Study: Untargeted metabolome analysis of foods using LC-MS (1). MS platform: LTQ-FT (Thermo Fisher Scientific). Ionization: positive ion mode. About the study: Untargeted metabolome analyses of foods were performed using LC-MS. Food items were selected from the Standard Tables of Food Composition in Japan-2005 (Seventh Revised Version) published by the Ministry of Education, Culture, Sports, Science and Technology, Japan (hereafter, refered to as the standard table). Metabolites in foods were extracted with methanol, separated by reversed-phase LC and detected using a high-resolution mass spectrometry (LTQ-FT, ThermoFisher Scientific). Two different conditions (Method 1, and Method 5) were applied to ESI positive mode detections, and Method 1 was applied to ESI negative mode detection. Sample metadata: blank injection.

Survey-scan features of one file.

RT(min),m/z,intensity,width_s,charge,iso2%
74.45,460.337,3.3e3,9,-,-
74.45,520.336,2.7e3,564,-,-
74.48,394.599,3.1e3,22,-,-
74.51,394.590,3.7e3,9,-,-
74.51,376.287,3.6e3,60,-,-
74.55,311.221,4.9e3,24,-,-
74.55,297.242,3.6e3,13,-,-
74.58,440.267,3.9e3,14,-,-
74.61,789.154,6.1e3,14,-,-
74.61,552.414,5.1e3,9,-,-
74.61,424.937,4.7e3,14,-,-
74.61,394.586,4.1e3,18,-,-
74.61,1380.980,3.9e3,14,-,-
74.61,920.675,3.1e3,11,-,-
74.61,460.347,3.0e3,13,-,-
74.61,502.198,2.7e3,20,-,-
74.64,502.190,3.1e3,53,-,-
74.67,373.240,5.5e3,59,-,-
74.67,357.245,3.1e3,12,-,-
74.70,789.138,5.1e3,9,-,-
74.70,376.287,3.3e3,12,-,-
74.75,426.288,6.0e3,99,-,-
74.75,422.256,2.8e3,20,-,-
74.78,311.221,6.1e3,7,-,-
74.81,297.242,5.0e3,31,-,-
74.81,394.577,3.9e3,25,-,-
74.81,394.298,2.8e3,36,-,-
74.81,198.185,2.7e3,116,-,-
74.84,424.927,3.6e3,29,-,-
74.84,458.278,2.6e3,29,-,-
74.88,690.485,6.0e3,8,-,-
74.88,613.767,5.4e3,13,-,-
74.88,355.230,3.9e3,49,-,-
74.88,249.206,3.7e3,51,-,-
74.88,376.287,3.3e3,9,-,-
74.88,392.287,3.0e3,38,-,-
74.88,394.572,3.0e3,17,-,-
74.88,552.393,2.7e3,22,-,-
74.91,789.114,3.0e3,11,-,-
74.97,311.221,6.0e3,11,-,-
74.97,552.402,4.8e3,25,-,-
74.97,357.245,3.5e3,37,-,-
74.97,424.930,3.4e3,7,-,-
75.00,373.240,5.0e3,18,-,-
75.00,422.293,3.4e3,38,-,-
75.00,422.256,3.3e3,46,-,-
75.00,369.224,2.6e3,46,-,-
75.03,440.267,3.7e3,42,-,-
75.09,552.409,5.5e3,26,-,-
75.09,394.583,4.4e3,24,-,-
75.09,424.934,4.1e3,22,-,-
75.09,460.342,3.4e3,19,-,-
75.09,325.210,2.5e3,53,-,-
75.12,327.271,5.1e3,56,-,-
75.15,789.151,5.3e3,19,-,-
75.15,365.272,2.6e3,28,-,-
75.15,413.233,2.6e3,13,1,-
75.18,378.248,3.9e3,78,-,-
75.18,502.196,2.9e3,26,-,-
75.21,254.089,6.0e3,43,-,-
75.21,355.230,4.3e3,26,-,-
75.21,297.242,4.2e3,10,-,-
75.21,249.206,3.1e3,30,-,-
75.21,552.401,3.0e3,10,-,-
75.28,1380.989,3.7e3,28,-,-
75.28,1104.807,2.5e3,31,-,-
75.31,789.160,5.0e3,13,-,-
75.31,394.587,4.3e3,42,-,-
75.31,376.287,3.8e3,35,-,-
75.31,460.353,3.3e3,41,-,-
75.31,920.682,3.2e3,26,-,-
75.31,365.272,2.9e3,15,-,-
75.31,502.201,2.8e3,17,-,-
75.34,552.417,4.5e3,33,-,-
75.34,424.940,3.6e3,24,-,-
75.37,297.242,4.2e3,11,-,-
75.37,392.287,3.7e3,43,-,-
75.40,373.240,4.8e3,20,-,-
75.43,440.267,3.1e3,9,-,-
75.46,690.553,5.7e3,9,-,-
75.46,613.826,5.4e3,9,-,-
75.49,311.222,5.9e3,7,1,-
75.49,327.271,5.4e3,24,-,-
75.49,257.193,2.6e3,24,-,-
75.52,502.208,2.7e3,32,-,-
75.58,394.298,3.6e3,85,-,-
75.58,257.193,3.1e3,11,-,-
75.61,789.173,5.3e3,32,-,-
75.61,394.594,4.2e3,26,-,-
75.61,357.245,3.1e3,38,-,-
75.64,369.224,3.0e3,70,-,-
75.64,920.697,3.0e3,22,-,-
75.71,360.274,4.1e3,223,-,-
75.71,440.267,3.4e3,48,-,-
75.74,1381.013,3.9e3,24,-,-
75.74,460.359,3.1e3,26,-,-
75.74,390.267,2.8e3,73,-,-
75.74,365.272,2.7e3,40,-,-
75.77,311.221,5.1e3,8,-,-
75.77,552.432,4.6e3,30,-,-
75.77,249.206,3.2e3,19,-,-
75.77,1104.825,3.1e3,22,-,-
75.80,297.242,4.8e3,24,-,-
75.80,283.263,2.7e3,8,-,-
75.83,327.271,5.8e3,15,1,-
75.83,376.287,4.5e3,34,-,-
75.83,355.230,3.8e3,21,-,-
75.83,424.953,3.6e3,27,-,-
75.90,789.193,5.2e3,19,-,-
75.90,378.248,4.9e3,44,-,-
75.90,552.444,4.5e3,15,-,-
75.90,1381.043,3.7e3,12,-,-
75.90,424.959,3.5e3,13,-,-
75.90,460.371,2.7e3,13,-,-
75.90,502.222,2.6e3,17,-,-
75.93,920.717,3.0e3,17,-,-
75.93,422.257,2.8e3,49,-,-
75.96,1104.851,2.9e3,13,-,-
75.99,413.233,3.0e3,44,-,-
76.03,297.242,3.9e3,14,-,-
76.03,283.263,2.9e3,12,-,-
76.09,422.293,3.8e3,61,-,-
76.12,378.285,5.2e3,77,-,-
76.12,552.424,4.5e3,16,-,-
76.12,424.946,4.0e3,16,-,-
76.12,394.591,3.8e3,12,-,-
76.12,449.148,3.2e3,27,-,-
76.12,460.354,2.8e3,10,-,-
76.16,357.245,3.2e3,14,-,-
76.16,345.282,2.5e3,71,-,-
76.19,788.478,3.6e3,19,-,-
76.19,422.257,2.6e3,12,-,-
76.22,283.263,2.8e3,12,-,-
76.29,552.439,5.0e3,17,-,-
76.29,394.604,4.0e3,15,-,-
76.29,1381.036,3.6e3,11,-,-
76.29,249.206,2.9e3,27,-,-
76.29,502.219,2.8e3,21,-,-
76.29,460.369,2.7e3,17,-,-
76.32,297.242,4.4e3,15,-,-
76.32,254.089,3.6e3,13,-,-
76.41,744.452,4.2e3,24,1,-
76.41,1104.826,2.8e3,23,-,-
76.44,311.221,6.1e3,43,-,-
76.44,789.172,6.0e3,14,-,-
76.44,424.949,4.4e3,18,-,-
76.44,394.597,4.3e3,47,-,-
76.44,1381.011,4.2e3,21,-,-
76.44,502.209,3.6e3,8,-,-
76.44,249.206,3.2e3,24,-,-
76.44,458.278,2.9e3,36,-,-
76.48,373.240,5.5e3,115,-,-
76.48,297.242,4.2e3,24,-,-
76.48,920.699,2.7e3,26,-,-
76.51,552.423,4.4e3,28,-,-
76.51,460.355,2.6e3,18,-,-
76.51,360.237,2.5e3,20,-,-
76.55,254.089,3.4e3,16,-,-
76.55,313.237,2.5e3,24,-,-
76.58,700.426,4.9e3,24,-,-
76.62,552.412,5.1e3,22,-,-
76.62,424.934,3.8e3,18,-,-
76.62,920.665,2.8e3,18,-,-
76.62,460.345,2.7e3,24,-,-
76.65,311.222,6.1e3,26,-,-
76.65,789.162,5.1e3,16,-,-
76.68,613.800,6.1e3,14,-,-
76.68,357.245,3.5e3,40,-,-
76.68,394.591,3.3e3,32,-,-
76.68,369.224,3.0e3,42,1,-
76.72,613.790,3.9e3,20,-,-
76.75,355.230,3.3e3,16,-,-
76.75,378.248,3.1e3,16,1,-
76.75,690.491,2.8e3,8,-,-
76.78,876.531,5.3e3,18,1,-
76.78,413.233,2.9e3,74,-,-
76.81,656.399,3.7e3,26,1,-
76.81,424.949,3.0e3,26,-,-
76.88,394.602,3.7e3,16,-,-
76.88,920.709,2.9e3,18,-,-
76.95,552.413,4.7e3,8,-,-
76.98,424.938,3.3e3,42,-,-
76.98,460.348,2.8e3,14,-,-
76.98,502.198,2.7e3,28,-,-
77.02,920.683,3.1e3,54,-,-
77.02,360.238,2.6e3,50,-,-
77.05,612.374,3.1e3,22,-,-
77.05,422.257,3.1e3,40,-,-
77.08,613.824,5.6e3,16,-,-
77.08,1381.039,3.6e3,20,-,-
77.08,254.089,2.9e3,26,-,-
77.12,297.242,4.4e3,26,-,-
77.15,552.422,4.3e3,26,-,-
77.15,1104.815,2.8e3,37,-,-
77.15,390.303,2.7e3,92,-,-
77.21,458.278,3.2e3,37,-,-
77.21,394.579,3.1e3,14,-,-
77.21,254.089,2.5e3,14,-,-
77.28,297.242,4.4e3,24,1,-
77.28,727.425,3.3e3,22,1,-
77.28,295.227,3.0e3,60,-,-
77.31,552.454,4.4e3,12,-,-
77.34,355.230,3.8e3,40,-,-
77.34,458.278,2.9e3,12,-,-
77.38,360.274,3.7e3,16,-,-
77.38,422.256,3.2e3,16,-,-
77.38,394.588,2.5e3,14,-,-
77.41,369.224,3.4e3,149,-,-
77.44,378.248,3.4e3,54,-,-
77.44,392.287,2.8e3,16,-,-
77.48,552.434,3.9e3,28,-,-
77.48,424.955,3.4e3,26,-,-
77.48,249.206,3.2e3,76,-,-
77.48,344.269,2.5e3,46,-,-
77.51,381.243,2.6e3,45,-,-
77.54,690.550,6.2e3,22,-,-
77.54,440.267,4.3e3,131,-,-
77.54,789.194,4.1e3,16,-,-
77.54,552.442,3.9e3,22,-,-
77.54,422.257,3.1e3,29,-,-
77.58,373.240,5.4e3,14,-,-
77.58,683.400,4.1e3,20,1,-
77.58,365.272,4.1e3,29,-,-
77.58,342.254,2.5e3,26,-,-
77.61,355.230,3.9e3,17,-,-
77.61,424.961,3.4e3,10,-,-
77.61,345.282,2.5e3,33,-,-
77.65,344.269,3.0e3,21,-,-
77.71,552.422,4.8e3,6,-,-
77.71,1380.991,4.0e3,18,-,-
77.71,394.592,3.8e3,14,-,-
77.71,424.944,3.8e3,15,-,-
77.71,402.357,3.6e3,25,-,-
77.71,413.233,3.1e3,39,-,-
77.71,254.089,3.0e3,13,-,-
77.75,297.242,5.2e3,31,-,-
77.75,424.951,4.2e3,50,-,-
77.82,552.415,4.5e3,8,-,-
77.82,394.586,3.5e3,16,-,-
77.82,920.684,3.0e3,18,-,-
77.82,639.373,3.0e3,20,-,-
77.89,552.439,5.1e3,26,-,-
77.89,357.245,3.9e3,60,-,-
77.89,502.223,2.6e3,16,-,-
77.92,394.607,4.0e3,16,-,-
77.92,424.963,3.9e3,10,-,-
77.92,460.372,3.3e3,12,-,-
77.95,283.263,2.6e3,18,-,-
77.99,690.561,4.7e3,14,-,-
77.99,613.832,4.1e3,16,-,-
77.99,789.205,3.3e3,10,-,-
78.02,357.245,3.6e3,48,-,-
78.05,424.953,4.5e3,35,-,-
78.05,360.274,3.9e3,80,-,-
78.05,390.267,2.5e3,79,-,-
78.05,422.257,2.5e3,46,-,-
78.09,355.230,4.3e3,91,-,-
78.09,502.216,2.9e3,29,-,-
78.09,249.206,2.6e3,16,-,-
78.19,789.180,5.2e3,20,-,-
78.19,394.601,4.6e3,18,-,-
78.19,365.272,3.2e3,56,-,-
78.19,460.367,2.8e3,17,-,-
78.19,920.704,2.8e3,29,-,-
78.19,1104.843,2.7e3,41,-,-
78.23,460.362,3.0e3,54,-,-
78.26,390.303,3.0e3,39,-,-
78.29,297.242,4.7e3,17,1,-
78.29,413.233,3.1e3,19,-,-
78.33,789.193,5.0e3,6,-,-
78.33,394.298,4.5e3,125,-,-
78.33,249.206,2.9e3,12,-,-
78.33,502.222,2.6e3,13,-,-
78.40,552.431,4.7e3,31,-,-
78.43,249.206,3.2e3,41,-,-
78.43,345.282,2.6e3,46,-,-
78.47,394.593,3.8e3,25,-,-
78.50,373.240,6.1e3,111,-,-
78.50,524.321,3.3e3,23,-,-
78.50,390.303,3.2e3,13,-,-
78.54,342.254,2.7e3,35,-,-
78.54,460.353,2.5e3,38,-,-
78.54,329.232,2.5e3,46,-,-
78.57,269.211,3.1e3,17,-,-
78.61,458.278,3.3e3,79,-,-
78.61,344.269,3.1e3,17,-,-
78.64,422.293,3.4e3,101,-,-
78.64,378.248,3.2e3,81,-,-
78.68,297.242,4.7e3,14,-,-
78.68,1381.006,3.7e3,8,-,-
78.68,1104.817,2.5e3,27,-,-
78.71,269.211,2.5e3,41,-,-
78.78,789.140,5.0e3,17,-,-
78.78,552.404,4.2e3,17,-,-
78.78,394.578,3.8e3,12,-,-
78.78,424.929,3.7e3,10,-,-
78.78,460.338,3.0e3,12,-,-
78.78,502.188,2.7e3,10,-,-
78.81,422.256,2.5e3,25,1,-
78.89,297.242,4.7e3,9,-,-
78.89,283.263,3.0e3,21,-,-
78.92,613.813,4.1e3,9,-,-
78.92,344.269,3.3e3,11,-,-
78.95,552.425,4.7e3,17,-,-
78.95,1381.002,3.8e3,15,-,-
78.95,424.946,3.6e3,17,-,-
78.95,381.243,3.0e3,68,-,-
78.95,920.693,3.0e3,8,-,-
78.95,502.207,2.8e3,58,-,-
78.95,460.356,2.5e3,13,-,-
78.99,613.806,5.8e3,21,-,-
78.99,365.272,2.8e3,17,-,-
78.99,313.237,2.5e3,19,-,-
79.03,297.242,4.9e3,23,-,-
79.06,332.279,3.3e3,25,-,-
79.06,460.320,2.8e3,12,-,-
79.16,789.152,5.0e3,29,-,-
79.16,413.233,3.2e3,41,-,-
79.16,920.662,2.9e3,35,-,-
79.16,399.253,2.6e3,56,-,-
79.19,249.206,2.9e3,25,-,-
79.19,357.245,2.9e3,31,-,-
79.23,394.570,3.9e3,29,-,-
79.23,283.263,2.9e3,23,-,-
79.23,332.279,2.7e3,8,-,-
79.26,394.577,3.6e3,22,-,-
79.26,344.269,3.5e3,8,-,-
79.36,552.414,3.9e3,21,-,-
79.36,552.421,2.5e3,6,-,-
79.40,392.287,2.8e3,75,-,-
79.43,332.279,3.0e3,23,-,-
79.47,552.403,4.8e3,31,-,-
79.47,424.933,3.4e3,14,-,-
79.47,394.582,3.4e3,23,-,-
79.47,345.282,3.1e3,8,-,-
79.50,789.137,5.7e3,29,-,-
79.50,520.461,3.0e3,467,-,-
79.50,342.253,2.6e3,10,1,-
79.50,329.232,2.5e3,31,-,-
79.54,424.926,4.0e3,12,-,-
79.54,394.574,3.9e3,21,-,-
79.54,1380.929,3.8e3,17,-,-
79.54,460.336,3.4e3,39,-,-
79.54,378.212,3.1e3,23,-,-
79.54,357.245,2.9e3,23,-,-
79.54,517.964,2.6e3,466,-,-
79.54,502.182,2.6e3,29,-,-
79.54,355.230,2.5e3,33,-,-
79.57,424.920,4.0e3,29,-,-
79.57,920.640,3.3e3,15,-,-
79.57,458.278,3.1e3,48,-,-
79.57,249.206,2.7e3,21,-,-
79.61,297.242,5.2e3,19,1,-
79.61,789.124,4.9e3,15,-,-
79.61,424.913,2.9e3,12,-,-
79.61,613.752,2.6e3,8,-,-
79.61,422.256,2.5e3,23,-,-
79.64,344.269,4.8e3,27,-,-
79.64,378.248,3.0e3,185,-,-
79.64,313.237,2.5e3,17,-,-
79.72,789.161,3.2e3,15,-,-
79.72,357.245,2.9e3,44,-,-
79.72,365.272,2.6e3,67,-,-
79.72,342.254,2.6e3,21,-,-
79.75,613.790,6.1e3,17,-,-
79.75,613.803,5.8e3,23,-,-
79.78,440.267,3.8e3,8,1,-
79.78,424.936,3.2e3,15,-,-
79.78,313.237,2.6e3,10,-,-
79.82,373.240,5.7e3,72,-,-
79.82,458.278,3.2e3,10,-,-
79.85,552.429,4.9e3,25,-,-
79.85,789.175,4.9e3,28,-,-
79.85,394.600,3.6e3,10,-,-
79.85,920.698,2.7e3,19,-,-
79.85,502.213,2.7e3,13,-,-
79.85,460.360,2.5e3,25,-,-
79.89,424.949,3.4e3,27,-,-
79.89,394.596,3.0e3,25,-,-
79.89,424.943,3.0e3,13,-,-
79.89,283.263,2.9e3,23,-,-
79.89,394.591,2.7e3,25,-,-
79.89,1104.826,2.7e3,23,-,-
79.92,297.242,6.0e3,40,-,-
79.92,369.224,2.7e3,29,-,-
79.96,381.243,3.2e3,38,-,-
79.96,424.955,3.0e3,21,-,-
79.99,271.209,3.7e3,34,-,-
79.99,249.206,2.6e3,21,-,-
79.99,392.287,2.6e3,13,-,-
80.03,399.253,2.9e3,23,-,-
80.03,1104.847,2.6e3,19,-,-
80.06,394.604,4.0e3,19,-,-
80.06,460.371,3.2e3,23,-,-
80.10,552.440,4.4e3,19,-,-
80.10,424.959,3.9e3,26,-,-
80.10,295.227,2.8e3,23,-,-
80.14,1381.064,4.1e3,15,-,-
80.14,552.455,2.8e3,15,-,-
80.14,613.849,2.6e3,10,-,-
